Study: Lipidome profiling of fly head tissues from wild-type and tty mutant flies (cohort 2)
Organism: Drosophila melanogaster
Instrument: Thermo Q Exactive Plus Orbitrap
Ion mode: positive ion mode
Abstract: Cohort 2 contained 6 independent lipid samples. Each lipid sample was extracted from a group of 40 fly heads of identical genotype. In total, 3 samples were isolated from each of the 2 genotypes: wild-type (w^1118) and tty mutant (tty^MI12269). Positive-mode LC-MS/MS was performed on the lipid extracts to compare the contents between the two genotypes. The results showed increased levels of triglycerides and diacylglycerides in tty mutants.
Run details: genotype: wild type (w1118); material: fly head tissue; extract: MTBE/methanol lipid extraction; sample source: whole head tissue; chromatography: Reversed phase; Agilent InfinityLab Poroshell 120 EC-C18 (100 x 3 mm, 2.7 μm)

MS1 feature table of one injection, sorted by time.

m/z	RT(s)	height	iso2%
619.917	559	1.3e5	-
986.042	559	1.2e5	-
424.362	560	6.0e5	-
358.367	560	2.6e5	-
682.472	560	2.5e5	-
540.305	560	2.1e5	-
638.446	560	2.0e5	-
987.081	560	1.9e5	-
915.553	560	1.2e5	-
419.255	561	4.5e5	-
747.997	561	1.4e5	-
533.214	561	1.4e5	-
422.347	561	1.1e6	-
488.273	561	6.8e5	-
427.302	561	4.0e5	-
339.250	561	3.2e5	-
307.224	561	3.1e5	-
615.418	561	2.5e5	-
338.232	561	1.4e5	-
307.262	561	1.2e5	-
331.224	562	3.4e5	-
468.298	562	2.3e5	-
421.339	562	2.3e5	-
302.144	562	1.5e5	-
986.580	562	2.0e5	-
997.574	562	1.9e5	-
520.790	562	1.6e5	-
406.354	562	1.4e5	-
1037.652	563	1.0e6	-
376.318	563	4.9e5	-
536.293	563	3.4e5	-
326.268	563	3.0e5	-
372.346	563	2.4e5	-
694.465	563	2.0e5	-
672.452	563	1.7e5	-
488.299	563	1.6e5	-
994.636	563	1.6e5	-
1017.126	563	1.4e5	-
985.110	563	1.2e5	-
336.325	563	4.7e5	-
1017.587	563	3.8e5	-
423.350	563	3.2e5	-
558.282	563	1.7e5	-
996.105	563	1.6e5	-
329.006	564	1.7e5	-
777.986	564	1.3e5	-
349.234	564	1.2e5	-
991.670	564	7.7e5	18
570.456	564	6.6e5	-
1038.655	564	5.2e5	-
555.387	564	4.6e5	-
765.986	564	2.8e5	-
498.300	564	2.3e5	-
757.464	564	1.9e5	-
1004.625	564	1.5e5	-
599.455	564	1.3e5	-
499.347	565	8.1e5	-
506.288	565	3.6e5	-
994.133	565	2.9e5	-
429.318	565	2.5e5	-
517.280	565	2.4e5	-
554.392	565	2.1e5	-
650.439	565	1.4e5	-
676.310	565	1.4e5	-
1002.655	565	1.3e5	-
355.190	565	1.4e5	-
309.239	565	1.3e5	-
390.651	565	1.2e5	-
594.307	566	4.7e5	-
623.315	566	4.0e5	-
459.247	566	3.3e5	-
556.390	566	1.6e5	-
603.298	566	1.5e5	-
616.289	566	1.4e5	-
495.989	566	1.2e5	-
583.323	566	9.9e5	-
518.823	566	3.8e5	-
414.357	566	2.5e5	-
1016.164	566	2.0e5	-
515.313	566	1.8e5	-
520.266	566	1.6e5	-
498.801	566	1.5e5	-
338.107	566	1.3e5	-
496.690	566	1.2e5	-
343.187	566	1.2e5	-
620.322	566	1.1e5	-
601.335	567	7.9e5	-
408.344	567	7.0e5	-
380.336	567	4.9e5	-
385.292	567	3.0e5	-
682.327	567	2.2e5	-
387.303	567	2.0e5	-
756.961	567	2.0e5	-
779.495	567	1.6e5	-
509.292	567	1.5e5	-
1003.595	567	1.3e5	-
351.001	567	1.2e5	-
885.087	567	1.1e5	-
578.329	567	3.1e5	-
521.330	568	4.2e5	-
460.281	568	3.3e5	-
409.347	568	2.1e5	-
369.383	568	1.5e5	-
863.073	568	1.5e5	-
884.584	568	1.3e5	-
526.430	569	7.4e5	-
548.295	569	6.3e5	-
554.425	569	5.2e5	-
534.363	569	2.6e5	-
878.535	569	1.7e5	-
485.265	569	1.6e5	-
377.172	569	1.6e5	-
328.232	569	1.5e5	-
441.264	569	1.4e5	-
313.234	569	1.1e5	-
386.362	569	3.7e5	-
419.282	569	1.9e5	-
536.301	569	1.8e5	-
975.540	569	1.7e5	-
994.591	569	1.5e5	-
983.604	569	1.4e5	-
372.216	569	1.3e5	-
1034.650	569	1.2e5	-
508.289	570	2.2e5	-
540.321	570	1.3e5	-
593.405	570	1.3e5	-
355.368	570	1.1e5	-
313.273	571	1.1e6	-
473.266	571	3.5e5	-
506.360	571	1.4e5	-
486.300	571	1.3e5	-
552.260	571	6.6e5	-
953.559	571	4.4e5	-
327.229	571	4.2e5	-
920.404	571	3.8e5	-
494.289	571	2.7e5	-
370.201	571	2.5e5	-
979.597	571	2.5e5	-
984.609	571	2.2e5	-
426.261	571	1.5e5	-
568.232	571	1.4e5	-
454.599	571	1.4e5	-
583.444	571	1.3e5	-
974.580	571	1.2e5	-
539.318	572	4.9e5	-
951.540	572	3.5e5	-
580.259	572	2.4e5	-
505.280	572	2.1e5	-
549.379	572	1.5e5	-
337.329	572	1.2e5	-
929.559	572	8.7e5	-
492.248	572	7.6e5	-
949.624	572	7.3e5	18
541.397	572	3.0e5	-
515.355	572	2.3e5	-
383.276	572	2.3e5	-
981.632	572	1.5e5	-
537.285	572	1.3e5	-
987.582	572	1.3e5	-
504.305	572	1.2e5	-
903.377	573	5.7e5	-
430.388	573	5.0e5	-
555.412	573	3.7e5	-
321.239	573	3.3e5	-
528.319	573	3.0e5	-
314.276	573	2.6e5	-
958.595	573	2.4e5	-
486.273	573	2.3e5	-
559.381	573	2.0e5	-
840.559	573	1.9e5	-
925.359	573	1.8e5	-
413.287	573	1.7e5	-
352.261	573	1.7e5	-
942.565	573	1.5e5	-
531.386	573	1.4e5	-
985.617	573	1.2e5	-
341.266	574	4.2e5	-
315.252	574	4.1e5	-
993.587	574	2.5e5	-
995.140	574	1.6e5	-
819.047	574	1.6e5	-
862.572	574	1.5e5	-
465.779	574	1.3e5	-
337.234	574	6.1e5	-
510.400	574	5.8e5	-
499.259	574	2.8e5	-
319.284	574	2.2e5	-
574.242	574	2.1e5	-
531.830	574	1.9e5	-
494.790	574	1.5e5	-
453.985	574	1.3e5	-
963.588	574	1.3e5	-
936.601	574	1.2e5	-
375.156	575	2.6e5	-
493.252	575	2.4e5	-
952.545	575	1.9e5	-
549.299	575	1.8e5	-
353.265	575	1.5e5	-
619.917	575	1.4e5	-
505.345	575	1.2e5	-
